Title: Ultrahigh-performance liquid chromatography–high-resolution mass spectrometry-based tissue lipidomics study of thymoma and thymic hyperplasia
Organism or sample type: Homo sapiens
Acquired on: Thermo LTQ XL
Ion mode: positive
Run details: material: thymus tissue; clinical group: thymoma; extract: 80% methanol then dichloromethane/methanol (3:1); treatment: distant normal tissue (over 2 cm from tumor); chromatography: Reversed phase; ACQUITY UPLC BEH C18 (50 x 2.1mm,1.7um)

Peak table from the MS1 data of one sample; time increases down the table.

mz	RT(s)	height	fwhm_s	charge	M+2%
177.127	39	1.6e4	5	-	-
189.097	39	1.5e4	11	-	-
1142.251	39	1.4e4	14	-	-
108.311	39	1.2e4	4	-	-
272.960	39	1.0e4	4	-	-
275.283	40	5.0e4	9	-	-
108.060	40	4.5e4	7	-	-
732.500	40	4.0e4	4	1	-
555.523	40	3.3e4	5	-	-
851.539	40	2.7e4	6	2	-
429.289	40	2.5e4	7	-	-
616.418	40	1.9e4	5	-	-
561.314	40	1.5e4	5	-	-
315.397	40	1.4e4	7	-	-
874.067	40	1.3e4	7	-	-
198.716	40	1.3e4	5	-	-
275.598	40	1.2e4	4	-	-
190.797	40	9.3e3	10	-	-
774.466	40	9.0e3	6	-	-
196.827	41	6.4e4	9	-	-
316.284	41	6.1e4	6	-	-
807.513	41	4.4e4	7	2	-
310.237	41	4.1e4	9	-	-
536.332	41	3.9e4	9	1	-
763.499	41	3.9e4	9	-	-
244.263	41	3.1e4	6	-	-
415.223	41	3.0e4	7	-	-
432.288	41	3.0e4	8	-	-
807.528	41	2.8e4	8	2	-
145.169	41	2.3e4	11	-	-
416.222	41	2.2e4	5	-	-
614.438	41	2.0e4	4	-	-
158.154	41	2.0e4	4	-	-
135.077	41	1.8e4	5	-	-
198.698	41	1.6e4	4	-	-
196.906	41	1.4e4	14	-	-
795.967	41	1.4e4	8	-	-
196.746	41	1.3e4	14	-	-
119.082	41	1.3e4	4	-	-
198.718	41	1.2e4	11	-	-
302.268	41	1.2e4	5	-	-
719.463	41	8.1e4	7	2	-
494.285	41	6.8e4	6	1	-
518.285	41	6.3e4	7	-	-
304.299	41	5.1e4	5	-	-
200.237	41	4.4e4	5	-	-
829.527	41	3.9e4	8	2	-
496.300	41	3.0e4	6	-	-
560.332	41	1.8e4	6	-	-
314.268	41	1.8e4	8	-	-
603.058	41	1.7e4	5	-	-
214.252	41	1.6e4	5	-	-
895.569	41	1.4e4	6	-	-
350.185	41	1.2e4	5	-	-
544.299	41	1.1e4	5	-	-
741.475	42	8.1e4	7	2	-
785.501	42	7.1e4	6	2	-
763.487	42	6.6e4	7	2	-
288.289	42	5.9e4	5	-	-
186.221	42	2.7e4	4	-	-
631.911	42	2.5e4	5	2	-
343.294	42	1.3e4	4	-	-
503.309	42	1.2e4	5	-	-
573.705	42	1.2e4	7	3	-
646.147	42	1.1e4	8	-	-
288.253	42	1.1e4	4	-	-
256.263	43	7.8e4	5	-	-
697.450	43	7.5e4	5	2	-
278.247	43	6.6e4	6	1	26
653.423	43	6.3e4	5	2	-
675.436	43	5.4e4	6	2	-
196.824	43	5.0e4	4	-	-
686.458	43	3.3e4	4	-	-
151.035	43	2.6e4	11	-	-
474.282	43	2.2e4	11	-	-
587.385	43	2.1e4	4	2	-
719.976	43	2.1e4	7	-	-
617.192	43	1.7e4	6	-	-
439.189	43	1.3e4	5	-	-
710.193	43	1.1e4	8	-	-
450.203	43	1.1e4	4	-	-
162.149	43	1.0e4	9	-	-
355.294	43	9.7e3	5	-	-
302.206	43	8.5e3	5	-	-
631.411	44	6.8e4	6	1	-
339.300	44	5.3e4	6	1	-
676.230	44	4.3e4	5	1	-
708.283	44	2.2e4	4	1	-
104.108	44	1.5e4	6	-	-
840.562	44	1.1e4	4	-	-
521.334	44	9.9e3	4	-	-
700.135	44	7.3e3	5	-	-
614.178	45	5.2e4	5	1	-
716.505	45	3.1e4	5	1	-
708.485	45	2.7e4	5	1	-
752.511	45	2.5e4	5	-	-
609.398	45	2.5e4	8	2	-
632.169	45	2.5e4	6	-	-
372.258	45	2.5e4	8	-	-
684.160	45	2.2e4	4	-	-
631.161	45	2.2e4	6	-	-
512.341	45	1.7e4	5	-	-
796.537	45	1.6e4	4	-	-
332.119	45	1.6e4	5	-	-
220.111	45	1.4e4	5	-	-
172.115	45	1.2e4	12	-	-
534.854	45	7.9e3	4	-	-
556.368	45	7.9e3	6	-	-
262.134	45	7.3e3	4	-	-
376.320	45	6.3e3	4	-	-
315.401	45	6.0e3	7	-	-
162.112	46	8.5e4	7	-	-
240.180	46	6.1e4	8	-	-
204.123	46	5.6e4	6	-	-
664.460	46	5.2e4	5	1	-
490.328	46	2.0e4	4	2	-
638.326	46	1.9e4	6	-	-
664.158	46	1.5e4	17	-	-
112.086	46	1.5e4	19	-	-
962.621	46	1.1e4	4	-	-
359.325	46	1.1e4	5	-	-
706.205	46	9.7e3	11	-	-
372.310	46	8.9e3	5	-	-
397.198	46	8.2e3	7	-	-
641.362	46	8.0e3	5	-	-
416.283	46	7.6e3	9	-	-
318.240	47	7.5e4	5	1	-
218.211	47	4.9e4	7	-	-
320.255	47	3.1e4	5	-	-
132.076	47	2.8e4	8	-	-
518.322	47	2.8e4	6	1	-
314.341	47	2.7e4	5	-	-
874.568	47	2.6e4	5	1	-
619.160	47	2.6e4	11	-	-
830.543	47	2.2e4	5	1	-
356.185	47	2.0e4	6	-	-
918.595	47	1.6e4	5	-	-
151.096	47	1.4e4	14	-	-
328.357	47	1.3e4	5	-	-
115.122	47	1.2e4	7	-	-
746.534	47	9.5e3	6	-	-
678.222	47	8.3e3	9	-	-
878.599	47	7.6e3	4	-	-
426.137	47	5.8e3	6	-	-
334.214	48	7.3e4	5	1	-
650.135	48	5.7e4	7	1	25
522.280	48	4.2e4	5	1	-
472.361	48	3.4e4	5	-	-
433.281	48	3.1e4	7	-	-
295.226	48	2.8e4	5	-	-
449.285	48	2.7e4	5	-	-
553.311	48	2.6e4	4	-	-
396.330	48	2.4e4	5	-	-
746.520	48	2.4e4	5	-	-
548.272	48	2.2e4	4	-	-
790.548	48	2.2e4	5	-	-
786.517	48	2.1e4	10	-	-
597.336	48	2.1e4	5	-	-
369.346	48	2.1e4	13	-	-
493.311	48	1.8e4	7	-	-
742.491	48	1.6e4	7	-	-
569.523	48	1.5e4	6	-	-
440.356	48	1.5e4	7	-	-
297.289	48	1.2e4	5	-	-
104.109	48	1.1e4	5	-	-
151.096	48	1.0e4	5	-	-
428.336	49	6.9e4	4	-	-
468.306	49	4.8e4	6	-	-
509.285	49	3.3e4	5	-	-
384.309	49	2.8e4	5	-	-
405.259	49	2.7e4	5	-	-
352.305	49	2.5e4	5	-	-
799.325	49	2.5e4	4	1	-
702.496	49	2.2e4	4	-	-
336.229	49	2.1e4	7	-	-
354.335	49	2.0e4	5	-	-
658.470	49	1.7e4	5	-	-
391.107	49	1.4e4	4	-	-
392.314	49	1.2e4	4	-	-
398.325	49	1.2e4	4	-	-
1051.574	49	9.8e3	4	-	-
484.382	49	9.7e3	5	-	-
465.259	50	3.0e4	5	-	-
371.362	50	2.2e4	5	-	-
308.279	50	2.1e4	6	-	-
424.341	50	2.1e4	5	-	-
390.110	50	2.0e4	5	-	-
421.234	50	1.9e4	5	-	-
678.476	50	1.4e4	5	-	-
614.445	50	1.4e4	4	-	-
1117.456	50	1.3e4	5	-	-
418.351	50	1.3e4	3	-	-
665.162	50	6.3e3	10	-	-
1027.576	50	7.1e4	5	1	-
524.273	50	5.8e4	5	1	30
418.388	50	4.8e4	5	-	-
1045.620	50	4.2e4	4	1	-
542.319	50	3.3e4	5	-	-
308.294	50	3.1e4	4	-	-
390.320	50	2.1e4	7	-	-
